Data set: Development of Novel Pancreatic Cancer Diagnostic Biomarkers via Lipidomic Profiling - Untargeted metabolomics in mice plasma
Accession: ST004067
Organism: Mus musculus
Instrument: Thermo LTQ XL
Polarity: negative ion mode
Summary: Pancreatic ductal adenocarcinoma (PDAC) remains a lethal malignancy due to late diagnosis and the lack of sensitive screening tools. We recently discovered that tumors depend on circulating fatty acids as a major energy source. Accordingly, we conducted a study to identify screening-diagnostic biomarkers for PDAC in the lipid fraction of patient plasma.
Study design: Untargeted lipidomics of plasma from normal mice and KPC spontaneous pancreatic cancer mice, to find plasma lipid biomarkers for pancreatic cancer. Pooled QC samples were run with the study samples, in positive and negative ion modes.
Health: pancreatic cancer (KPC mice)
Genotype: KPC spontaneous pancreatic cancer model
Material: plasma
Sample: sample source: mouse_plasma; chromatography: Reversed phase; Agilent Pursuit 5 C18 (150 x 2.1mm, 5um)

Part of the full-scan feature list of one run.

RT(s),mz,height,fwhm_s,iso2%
444,103.0,2.2e5,16,-
444,146.0,1.8e5,9,-
444,93.4,1.8e5,10,-
445,115.3,4.2e5,5,-
445,77.2,3.0e5,7,-
445,115.4,2.8e5,8,-
445,77.2,2.7e5,2,-
445,77.2,2.3e5,9,-
445,106.1,2.3e5,4,-
446,748.5,9.6e5,5,-
446,453.4,1.2e5,3,-
447,439.4,1.0e5,2,-
450,243.2,3.0e4,9,-
451,187.0,9.1e4,32,-
455,698.5,4.8e4,8,-
455,113.0,3.8e4,8,-
455,173.1,3.1e4,9,-
456,816.6,3.5e4,5,-
456,138.0,2.1e4,39,-
461,175.0,7.3e4,33,-
461,207.0,2.8e4,24,-
461,878.6,1.9e4,4,-
467,804.6,7.8e4,10,-
467,790.5,1.3e4,4,-
467,115.3,1.2e4,5,-
471,115.3,2.3e4,12,-
471,93.4,1.5e4,18,-
472,103.0,1.8e5,34,-
472,145.0,1.2e4,4,-
474,495.3,2.8e4,14,-
475,854.6,4.3e4,9,-
478,766.5,6.1e4,8,-
489,742.5,5.0e4,9,-
492,187.0,1.1e5,8,-
492,207.0,4.0e4,6,-
492,175.0,9.5e4,6,-
493,115.3,3.1e4,18,-
494,774.5,7.9e4,7,-
494,830.6,7.9e4,21,-
494,193.0,3.3e4,8,-
494,201.0,2.3e4,4,-
498,656.6,3.5e4,6,-
498,173.1,3.4e4,11,-
498,239.1,2.9e4,70,-
498,93.4,2.4e4,16,-
498,271.2,2.1e4,4,-
499,113.0,8.4e4,9,-
501,229.2,2.5e4,5,-
501,115.3,3.8e4,15,-
501,115.3,2.6e4,9,-
501,243.2,2.2e4,10,-
507,103.0,6.6e4,9,-
507,193.0,3.7e4,15,-
508,750.5,9.7e4,8,-
508,175.0,6.0e4,12,-
508,856.6,5.9e4,16,-
510,776.6,3.6e4,7,-
511,229.0,2.6e4,58,-
511,543.5,4.9e4,9,-
511,299.3,2.5e4,34,-
512,160.9,3.6e4,27,-
512,77.2,2.7e4,36,-
515,609.6,3.3e4,5,-
516,115.3,4.5e4,9,-
516,146.0,3.8e4,29,-
516,852.6,3.0e4,5,-
516,93.4,3.0e4,39,-
517,77.2,3.2e4,16,-
518,187.1,2.8e4,14,-
519,155.0,2.2e4,5,-
519,113.0,1.5e5,21,-
519,139.0,3.1e4,22,-
519,257.2,2.7e4,37,-
519,249.0,2.4e4,4,-
520,229.2,2.8e4,8,-
520,271.2,2.6e4,27,-
521,726.5,5.9e4,9,-
521,243.2,2.8e4,21,-
523,146.0,3.5e4,4,-
524,752.6,2.8e4,6,-
524,159.0,2.3e4,35,-
525,844.6,3.8e4,9,-
526,146.0,3.1e4,4,-
527,115.3,4.1e4,35,-
529,157.0,3.5e4,19,-
529,138.0,2.5e4,29,-
529,145.1,2.0e4,5,-
529,155.0,1.9e4,10,-
531,77.2,2.4e4,14,-
531,199.0,2.2e4,8,-
534,806.6,2.5e4,4,-
535,173.0,2.7e5,78,-
537,193.0,3.1e4,29,-
538,111.0,5.7e4,120,-
538,103.0,5.2e4,13,-
538,160.9,3.4e4,29,-
538,201.0,2.8e4,50,-
538,153.0,1.8e4,11,-
539,250.1,8.7e4,185,-
539,832.6,8.1e4,15,-
